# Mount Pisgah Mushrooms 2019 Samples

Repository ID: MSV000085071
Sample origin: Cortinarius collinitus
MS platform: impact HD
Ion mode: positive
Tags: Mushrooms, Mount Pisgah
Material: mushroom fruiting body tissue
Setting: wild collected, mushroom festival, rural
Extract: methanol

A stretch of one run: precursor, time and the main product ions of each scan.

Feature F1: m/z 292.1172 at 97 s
84.0494=6 103.0259=9 119.0462=6 120.0560=24 129.0773=7
130.0427=6 132.0568=10 144.0574=16 146.0372=51 159.0699=17
170.0394=9 170.0753=20 184.0911=16 188.0518=100 189.0566=9
212.0910=12 230.1017=32 248.1117=17

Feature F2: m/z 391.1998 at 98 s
86.0669=13 116.0448=12 120.0561=8 130.0406=7 150.0685=7
164.0873=9 168.0787=7 212.1107=23 216.1055=13 229.1413=8
230.1230=100 231.1262=12 242.0884=8 248.1358=8 307.1544=56
308.1566=9 309.1696=17 355.1768=38

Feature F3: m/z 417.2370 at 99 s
86.0678=13 112.0590=10 116.0448=14 129.0772=39 130.0246=16
140.0578=12 155.0601=11 158.0690=15 159.0908=9 175.0981=19
187.0551=9 258.1371=10 271.1632=25 279.0554=11 286.1383=16
304.1495=100 305.1528=10 417.2380=65

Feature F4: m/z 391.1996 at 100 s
86.0670=9 110.0433=5 116.0442=11 129.0769=4 150.0681=8
164.0867=15 194.0978=11 212.1130=24 216.1064=12 229.1384=4
230.1228=100 231.1263=11 248.1363=4 307.1535=39 308.1539=4
309.1669=9 355.1772=23 373.1887=5

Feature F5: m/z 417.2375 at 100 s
70.0335=18 86.0649=28 110.0455=21 112.0605=29 115.0601=17
129.0769=23 130.0248=31 157.0776=22 158.0704=23 171.0923=20
175.0974=31 187.0884=23 201.0717=17 203.0877=18 229.1404=23
271.1642=25 304.1493=100 417.2388=64

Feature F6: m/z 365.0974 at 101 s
70.0340=6 84.0497=6 86.0671=6 110.0436=7 120.0560=9
129.0782=12 136.0492=4 146.0349=4 150.0672=6 152.0841=4
156.0560=5 168.0814=9 186.0951=9 203.0342=28 244.0758=7
319.1811=4 337.1941=5 365.0965=100

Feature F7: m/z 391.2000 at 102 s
86.0670=5 116.0455=13 128.0825=6 150.0697=9 164.0859=14
184.0769=5 194.0983=7 212.1103=21 229.1365=7 230.1222=100
231.1252=13 242.0851=9 248.1376=7 307.1538=39 308.1588=6
309.1711=7 355.1778=24 373.1916=9

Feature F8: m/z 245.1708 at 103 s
69.0383=13 70.0346=4 84.0144=7 84.0520=11 84.9990=9
86.0671=100 87.0716=4 105.0425=10 110.0439=9 128.9625=4
130.0419=4 130.0602=4 132.0767=6 135.0923=4 136.0368=4
165.0732=5 183.0717=4 201.0998=4

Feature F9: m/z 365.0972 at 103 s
84.0529=10 86.0675=6 110.0451=10 120.0520=9 129.0789=19
136.0510=8 141.0840=5 144.0400=5 150.0697=9 155.0563=5
156.0519=5 186.0941=10 203.0341=34 227.0856=5 228.0136=5
244.0825=10 337.1940=7 365.0965=100

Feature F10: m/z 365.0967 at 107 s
84.0531=11 86.0676=8 110.0443=8 120.0579=8 127.0625=6
129.0772=15 136.0503=13 143.0082=5 158.0397=5 166.0644=8
176.0509=7 184.0792=5 186.0958=8 202.0693=5 203.0345=39
244.0775=11 337.1949=9 365.0969=100

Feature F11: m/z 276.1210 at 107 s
84.0504=4 110.0449=5 118.0410=9 129.0432=3 130.0406=6
132.0566=6 142.0443=4 144.0588=29 146.0367=79 147.0414=3
156.0580=3 159.0704=19 160.0689=3 169.0561=3 170.0411=12
188.0513=100 189.0561=7 205.0778=7

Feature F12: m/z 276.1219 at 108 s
84.0511=4 86.0652=4 115.0282=3 118.0382=11 120.0562=4
129.0783=4 130.0398=4 132.0564=12 144.0573=17 146.0372=71
147.0372=8 159.0701=12 170.0389=18 170.0746=3 171.0455=3
188.0513=100 189.0553=11 205.0804=5

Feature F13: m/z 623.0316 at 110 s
289.9298=4 331.9446=8 351.9498=6 393.9637=14 413.9721=11
415.9679=11 455.9834=16 457.9803=6 475.9904=17 477.9859=33
540.0040=86 541.0020=6 558.0139=30 623.0314=100

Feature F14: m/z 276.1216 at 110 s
70.0337=5 81.0419=4 84.0512=4 110.0430=8 112.0612=4
118.0381=12 120.0544=4 130.0400=12 132.0559=8 142.0442=4
144.0553=12 146.0375=53 147.0412=4 159.0701=8 170.0398=22
188.0514=100 189.0557=11 205.0754=4

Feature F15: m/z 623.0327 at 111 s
289.9296=5 290.9147=5 291.9259=5 331.9441=11 351.9509=9
353.9452=5 393.9644=20 395.9581=5 413.9707=18 415.9673=10
455.9836=19 457.9753=5 475.9906=20 477.9859=33 540.0038=93
541.0048=9 558.0146=27 623.0314=100

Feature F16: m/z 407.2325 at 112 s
70.0332=13 86.0671=27 96.0160=11 110.0429=11 129.0782=25
144.0417=15 164.0856=47 165.0887=13 194.0980=17 196.1158=26
210.0957=15 212.1117=37 230.1221=100 231.1290=11 323.1877=69
324.1918=23 353.1943=21 371.2110=29

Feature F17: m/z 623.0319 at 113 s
125.9670=5 269.9227=6 289.9295=6 290.9144=5 331.9433=10
333.9381=5 351.9503=8 393.9637=21 413.9723=13 415.9667=15
455.9836=19 475.9892=22 477.9861=36 478.9823=5 540.0032=92
541.0054=10 558.0148=32 623.0312=100

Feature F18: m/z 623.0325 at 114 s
125.9666=6 269.9220=4 291.9267=4 331.9437=9 351.9497=7
353.9496=4 393.9640=21 413.9700=11 415.9653=15 455.9828=20
457.9775=5 475.9909=22 477.9848=35 478.9693=4 540.0043=94
541.0060=10 558.0165=33 623.0316=100

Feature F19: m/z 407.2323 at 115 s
70.0332=10 86.0665=20 96.0163=14 110.0448=15 129.0771=12
164.0859=24 194.1001=20 196.1134=22 200.1114=12 210.0950=11
212.1118=36 230.1230=100 231.1253=16 245.1686=13 323.1856=82
324.1899=15 353.1966=13 371.2087=36

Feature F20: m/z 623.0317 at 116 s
125.9656=4 289.9313=6 331.9450=11 351.9499=8 393.9634=21
395.9599=4 413.9713=12 415.9671=14 416.9483=4 455.9833=16
457.9785=7 475.9893=21 477.9852=40 540.0035=87 541.0062=11
558.0140=26 623.0313=100

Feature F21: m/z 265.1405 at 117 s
70.0318=5 72.0494=11 86.0294=3 86.0650=4 93.0416=4
98.9455=4 103.0269=11 107.0215=4 116.0438=15 120.0551=100
121.0586=11 130.9787=3 135.0672=3 136.0377=6 189.0559=4
201.0863=3 206.0892=5 222.0849=3

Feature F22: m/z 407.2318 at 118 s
86.0675=20 128.0831=10 129.0790=18 164.0859=55 194.0981=17
196.1158=25 210.0946=11 212.1112=42 230.1234=100 231.1247=20
245.1699=13 258.1217=15 277.1763=17 323.1864=86 324.1902=15
353.1970=17 371.2101=28 389.2187=16

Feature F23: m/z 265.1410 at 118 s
70.0331=9 72.0493=14 84.0539=5 84.9306=5 86.0683=5
98.9462=7 102.0282=4 103.0260=12 110.0406=6 116.0453=24
120.0553=100 121.0586=11 136.0379=8 149.0409=4 166.0639=12
201.0331=4 206.0854=6 222.0917=10

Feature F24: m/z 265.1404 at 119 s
72.0492=11 84.0148=5 84.0516=4 91.0266=5 98.9477=5
103.0284=4 110.0450=5 115.0281=3 116.0431=18 117.0487=3
120.0552=100 121.0595=11 129.0772=3 130.9775=4 136.0378=13
147.0931=3 166.0644=10 206.0849=6

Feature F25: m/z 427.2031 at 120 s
86.0665=25 116.0453=18 129.0765=25 150.0696=64 155.0586=21
164.0847=15 166.0651=19 180.0810=25 182.1014=19 198.0948=38
216.1050=100 217.1085=27 244.0810=19 264.1075=19 343.1532=76
344.1577=35 373.1630=26 391.1774=30

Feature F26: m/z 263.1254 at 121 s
70.0334=8 72.0488=11 93.0434=2 98.9560=2 103.0264=12
110.0451=3 116.0445=26 120.0554=100 121.0579=8 166.0663=2

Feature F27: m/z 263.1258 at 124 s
70.0333=5 72.0492=6 84.0512=3 86.0670=3 93.0420=4
103.0268=13 104.0295=2 110.0424=2 116.0448=21 117.0492=3
120.0552=100 121.0584=4 129.0779=3 155.0627=2 166.0648=3

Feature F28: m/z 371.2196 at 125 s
70.0338=13 86.0671=19 110.0447=12 116.0454=18 127.0607=27
129.0780=28 155.0594=71 156.0573=13 178.0523=88 179.0559=14
185.1103=9 197.1091=11 201.1057=12 226.1376=17 229.1376=24
237.0239=13 238.0782=100 254.1346=11

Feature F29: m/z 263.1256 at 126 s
70.0332=8 72.0496=6 84.0518=3 86.0669=3 91.0241=3
93.0406=3 103.0273=13 104.0294=2 107.0218=2 116.0443=21
120.0552=100 121.0591=7 166.0655=5

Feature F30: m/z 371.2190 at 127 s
70.0325=25 72.0498=11 86.0669=13 110.0447=22 116.0457=15
127.0624=71 129.0772=44 155.0593=100 178.0520=68 183.1313=12
206.0549=13 215.1210=16 226.1372=23 229.1381=25 237.0228=23
238.0783=54 240.1200=13 254.1341=22

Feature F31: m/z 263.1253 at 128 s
70.0324=4 72.0496=8 84.0509=3 91.0276=4 93.0421=3
103.0259=18 104.0304=4 110.0436=3 116.0443=20 120.0553=100
121.0578=8 206.0882=2

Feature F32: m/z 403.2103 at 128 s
70.0336=24 84.0503=28 86.0673=86 110.0436=26 112.0591=25
116.0450=34 120.0542=28 129.0762=46 157.1101=21 164.0863=98
187.0886=35 194.0973=42 196.1147=27 212.1127=41 229.1398=34
230.1227=97 323.1855=100 371.2085=22

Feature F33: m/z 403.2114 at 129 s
70.0325=26 84.0517=18 86.0664=100 110.0446=40 116.0437=36
120.0542=19 129.0768=40 136.0546=16 156.0544=16 157.1103=24
164.0878=46 194.0990=15 201.1061=19 212.1113=31 230.1223=99
235.0987=18 323.1870=84 353.2039=17

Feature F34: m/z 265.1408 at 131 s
70.0335=7 72.0488=10 91.0269=2 93.0417=3 103.0263=10
110.0439=3 116.0447=22 120.0552=100 121.0582=9 166.0647=3
206.0863=4

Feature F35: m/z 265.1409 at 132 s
70.0330=6 72.0491=12 93.0417=3 103.0269=12 116.0446=20
120.0552=100 121.0586=8 136.0375=2 166.0652=4

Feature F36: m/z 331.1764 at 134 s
70.0333=37 84.0158=12 84.0508=31 86.0676=56 110.0443=100
116.0437=29 129.0768=40 156.0542=28 162.0803=12 173.1077=13
175.0969=15 188.0508=13 195.0674=12 217.0986=12 235.1040=37
239.0967=24 253.1140=19 318.1443=21

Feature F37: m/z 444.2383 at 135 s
70.0339=48 84.0507=39 86.0670=66 110.0442=45 116.0456=28
129.0773=100 130.0639=27 155.0590=41 156.0552=33 169.1138=38
173.1091=41 197.1105=27 201.1044=69 215.1203=26 216.0810=31
229.1024=27 229.1395=48 244.1156=95

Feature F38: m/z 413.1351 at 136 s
70.0327=3 84.0518=2 86.0677=5 110.0447=5 116.0447=3
119.0103=2 120.0411=5 129.0783=6 136.0381=100 137.0402=7
162.0195=71 163.0225=7 201.1049=3 230.1225=2 281.0860=31
282.0887=4

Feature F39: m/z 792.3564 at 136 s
84.0511=6 129.0772=29 171.0920=5 177.0686=5 226.1019=5
244.1136=8 281.0884=4 415.1750=8 652.2925=4 660.7947=9
661.2946=8 704.3190=10 774.3656=4 783.8529=6 789.3469=8
789.4001=16 790.4074=21 792.3550=100

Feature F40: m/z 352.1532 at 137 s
70.0329=11 84.0514=11 86.0668=13 102.0281=6 110.0440=17
112.0599=6 115.0608=7 120.0562=12 129.0781=21 136.0381=100
137.0402=7 156.0551=18 185.0622=7 202.0914=13 220.1025=82
221.1070=8 235.1028=7 253.1125=7

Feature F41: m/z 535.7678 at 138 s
101.0441=13 129.0778=56 169.1137=21 185.0727=25 187.0882=17
197.1096=27 200.1200=21 201.0689=26 201.1056=23 203.0843=99
229.1043=20 231.0812=100 232.0845=15 297.1804=19 326.1609=17
356.1944=14 360.1319=26 415.2130=35

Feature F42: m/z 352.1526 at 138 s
70.0338=12 84.0504=13 86.0666=19 110.0436=14 112.0609=9
116.0440=8 120.0541=7 129.0776=23 136.0379=100 137.0414=6
147.0891=5 156.0548=8 169.0771=5 175.0967=5 185.0649=5
202.0907=21 220.1024=81 221.1070=8

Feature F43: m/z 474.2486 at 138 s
70.0344=58 84.0505=39 86.0670=88 110.0443=68 116.0465=36
120.0546=43 129.0779=100 136.0520=34 143.0942=60 156.0561=62
157.0780=35 159.0555=38 171.0925=52 173.0715=38 183.1294=34
185.0729=76 201.1044=49 229.1384=40

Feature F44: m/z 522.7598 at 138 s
70.0335=24 84.0142=20 84.0524=24 86.0666=33 110.0447=39
116.0453=18 120.0566=19 129.0778=100 136.0520=33 169.0785=22
169.1132=26 183.0949=25 185.0718=19 201.1058=38 215.1219=19
217.1068=19 263.1253=26 472.2359=20

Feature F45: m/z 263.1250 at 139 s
70.0337=5 93.0411=3 103.0268=14 116.0446=25 120.0552=100
121.0583=8

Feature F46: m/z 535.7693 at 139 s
86.0661=30 110.0453=31 116.0448=23 129.0774=100 143.0951=19
156.0556=20 169.0781=24 169.1126=20 197.1118=17 199.0908=23
200.1201=21 201.1057=33 203.0838=81 229.1040=31 231.0816=65
360.1317=24 415.2129=36 533.2645=17

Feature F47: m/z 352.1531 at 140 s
70.0336=11 72.0496=4 84.0135=5 84.0517=9 86.0672=11
110.0439=16 112.0556=4 120.0546=10 129.0776=22 136.0380=100
137.0409=6 148.0400=4 156.0556=7 175.0973=5 185.0628=8
202.0918=12 220.1026=76 221.1038=10

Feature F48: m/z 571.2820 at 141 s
70.0330=34 86.0670=53 129.0774=96 133.0360=36 183.1297=44
187.0522=37 197.1114=40 200.1203=35 203.0846=62 213.0705=38
226.1371=41 228.1189=35 231.0819=75 245.0992=53 323.1848=42
343.1867=35 360.1312=100 399.2172=55

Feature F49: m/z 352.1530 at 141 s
70.0334=5 84.0151=3 84.0508=4 86.0669=6 110.0447=8
120.0549=4 129.0776=12 136.0378=100 137.0397=4 148.0396=3
185.0633=6 202.0903=18 203.0935=3 220.1021=80 221.1042=6
224.0895=2 227.0981=3 352.1536=2

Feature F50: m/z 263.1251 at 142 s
70.0338=6 93.0412=3 103.0267=10 116.0448=27 120.0551=100
121.0581=7

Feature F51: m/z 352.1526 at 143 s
70.0335=14 84.0509=13 86.0672=11 110.0447=15 112.0601=4
120.0546=13 129.0771=23 136.0378=100 137.0404=5 148.0370=5
156.0531=6 157.0779=5 175.0983=7 183.1286=6 185.0639=7
202.0907=19 220.1023=72 221.1050=7

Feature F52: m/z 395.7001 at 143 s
70.0331=31 84.0507=24 86.0667=66 102.0273=21 110.0448=94
116.0444=36 120.0556=80 129.0779=68 156.0545=32 169.1125=35
175.0974=21 197.1104=70 201.1053=20 215.1217=100 235.1002=25
253.1143=24 336.1562=22 354.1705=18

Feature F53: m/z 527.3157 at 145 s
70.0335=53 84.0511=35 86.0670=46 110.0452=52 129.0778=92
141.0778=41 169.0773=78 169.1137=100 171.0930=44 187.0891=29
197.1102=75 201.1059=23 215.1206=32 240.1185=27 268.1518=67
296.1850=27 339.2274=24 367.2258=32

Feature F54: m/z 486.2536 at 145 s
70.0332=44 84.0509=25 86.0667=100 110.0445=49 116.0444=51
129.0773=81 141.0784=24 156.0552=28 157.1131=34 171.0926=28
197.1096=42 201.1072=38 213.0693=33 215.1222=58 243.1191=24
302.1232=48 314.1610=28 484.3189=26

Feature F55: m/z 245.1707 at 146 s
74.0287=5 84.0152=13 84.0515=13 86.0666=100 87.0691=6
105.0403=10 110.0438=22 120.0558=6 129.0823=7 130.0409=10
131.0627=6 143.0647=8 146.0962=8 147.0200=10 167.0503=5
169.0512=6 185.0833=5 227.0734=6

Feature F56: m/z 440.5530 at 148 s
70.0331=27 84.0510=20 86.0666=35 110.0447=38 116.0445=17
120.0552=16 129.0777=100 136.0522=15 156.0544=18 169.1138=15
183.1294=16 185.0738=16 201.1066=23 213.0716=17 213.1046=19
215.1215=31 217.1009=26 229.1366=23

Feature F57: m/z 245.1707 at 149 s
70.0360=7 84.0150=18 84.0518=9 86.0671=100 91.0242=4
95.0213=5 105.0424=5 110.0444=16 119.0227=6 120.0540=7
129.0769=6 132.0772=9 147.0214=24 159.0707=9 169.0531=8
184.0795=5 215.0636=5 227.0696=7

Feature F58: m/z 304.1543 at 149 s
72.0494=12 84.0511=6 86.0675=9 110.0456=8 118.0385=4
120.0561=5 129.0788=10 130.0405=5 132.0568=12 144.0571=11
146.0374=33 156.0525=4 159.0699=26 164.9979=7 170.0401=6
188.0513=100 189.0555=8 205.0787=11

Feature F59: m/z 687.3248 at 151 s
70.0337=37 86.0664=61 129.0781=100 183.1299=74 187.0883=36
201.1067=48 211.1272=41 213.0701=37 215.0871=32 215.1216=36
229.1038=32 243.1195=34 244.1158=31 245.1001=36 326.1642=50
473.2193=60 684.3621=41 685.3374=33

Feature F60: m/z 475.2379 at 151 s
84.0513=28 86.0673=94 102.0270=28 110.0441=51 116.0448=34
120.0555=30 129.0780=100 130.0267=23 136.0517=31 143.0947=30
156.0544=40 169.1124=24 171.0935=27 197.1095=24 201.1055=62
215.1228=51 229.1022=31 243.1197=35

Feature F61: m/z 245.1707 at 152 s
84.0506=8 86.0675=100 87.0688=5 93.0427=4 105.0413=6
110.0449=6 120.0550=5 123.0588=5 129.0768=5 130.0406=5
137.0232=5 147.0197=5 155.0397=4 169.0553=50 170.0377=5
170.0576=8 197.0520=12 215.0647=14

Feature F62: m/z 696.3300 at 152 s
70.0333=18 84.0509=20 86.0674=17 110.0454=13 129.0775=100
147.0535=13 148.0367=15 197.1095=13 211.1266=13 215.1228=13
229.1037=16 244.1133=16 247.1123=22 327.1556=17 479.7408=14
693.3600=19 694.3782=30 696.3369=28

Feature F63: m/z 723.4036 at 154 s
86.0668=3 129.0786=5 141.0784=3 169.0770=9 169.1136=6
197.1100=8 268.1519=7 294.1696=9 359.1844=10 365.2102=7
456.2407=100 457.2437=26 458.2473=5 555.3148=4 561.3394=3
720.3521=3 721.3496=4 723.4041=28

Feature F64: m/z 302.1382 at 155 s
70.0335=5 84.0513=6 86.0672=6 110.0433=5 114.0290=8
115.0288=4 116.0449=8 125.0457=4 129.0779=12 130.0406=16
132.0565=33 142.0422=8 144.0575=11 147.0213=6 159.0702=100
160.0715=7 164.9967=11 170.0391=20

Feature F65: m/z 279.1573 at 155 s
69.0385=6 70.0347=3 84.0514=5 86.0668=75 87.0702=3
103.0267=9 110.0443=10 120.0553=100 121.0576=7 129.0779=4
130.0411=4 132.0574=3 149.0849=41 150.0863=3 165.0819=3
166.0655=8 167.0965=3 236.0558=4

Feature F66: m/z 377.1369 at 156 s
70.0332=3 84.0517=3 86.0673=5 110.0443=4 116.0451=2
120.0557=5 129.0781=8 156.0553=2 172.0665=14 173.0692=2
198.0485=6 200.0641=6 216.0594=8 236.1346=3 243.0725=100
244.0750=11 359.1265=6 377.1374=31

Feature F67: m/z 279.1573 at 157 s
69.0385=8 70.0342=4 84.0511=8 86.0671=100 87.0707=4
103.0263=4 110.0441=8 120.0552=73 121.0597=4 129.0785=6
130.0408=4 149.0378=5 149.0851=3 161.0403=3 166.0655=13
175.0922=3 236.0547=9 254.0653=3

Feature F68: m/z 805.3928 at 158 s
147.0533=13 258.0946=9 283.1282=30 284.1270=8 361.1596=7
367.1519=9 412.1784=18 429.2031=100 430.2072=24 480.2413=8
557.2663=16 599.2652=9 635.3011=7 645.2352=9 696.3176=14
802.4234=18 803.4092=18 805.3937=48

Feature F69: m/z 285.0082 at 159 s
65.0069=3 84.0514=4 86.0666=3 92.0210=72 93.0244=4
108.0176=100 109.0223=6 110.0379=9 120.0550=6 129.0782=5
129.9923=12 151.0997=14 155.9893=91 156.9941=4 159.0700=4
170.0401=4 270.1723=19 283.1354=5

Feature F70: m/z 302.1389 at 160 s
70.0331=61 72.0486=14 84.0512=34 86.0679=23 110.0447=43
120.0560=21 127.0621=21 129.0770=43 130.0413=20 132.0571=43
135.0673=15 142.0625=66 142.1000=20 143.0961=21 144.0781=28
159.0707=100 164.9963=42 170.0391=22

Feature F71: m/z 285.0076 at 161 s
65.0069=3 70.0331=4 84.0512=5 86.0670=4 92.0206=74
93.0245=4 105.0419=5 108.0175=100 109.0213=6 110.0426=7
120.0558=6 129.0781=5 129.9934=10 131.9882=5 133.0419=3
153.0180=5 155.9896=86 156.9934=5

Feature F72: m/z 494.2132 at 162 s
70.0328=12 86.0669=21 110.0445=21 115.9904=22 120.0557=12
129.0770=26 133.0775=17 143.9887=21 151.0895=28 162.0007=100
169.1025=36 173.1080=13 226.1390=15 227.0938=15 245.1055=32
345.2036=13 348.1389=12 419.1786=18

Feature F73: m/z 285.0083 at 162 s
65.0073=2 84.0511=4 92.0211=55 93.0235=4 105.0420=6
108.0176=100 109.0205=4 110.0344=4 120.0543=5 121.0581=3
129.9921=8 131.9901=5 153.0193=6 155.9894=70 156.9931=4
173.0573=2 175.0972=2 184.0534=2

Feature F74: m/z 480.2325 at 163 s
70.0337=40 84.0508=25 86.0669=60 110.0446=53 116.0436=25
120.0555=46 129.0780=100 136.0520=31 155.0600=26 159.0687=24
169.1133=39 173.1090=29 197.1099=28 201.1064=26 230.1227=57
244.0811=66 396.1844=41 478.2598=23
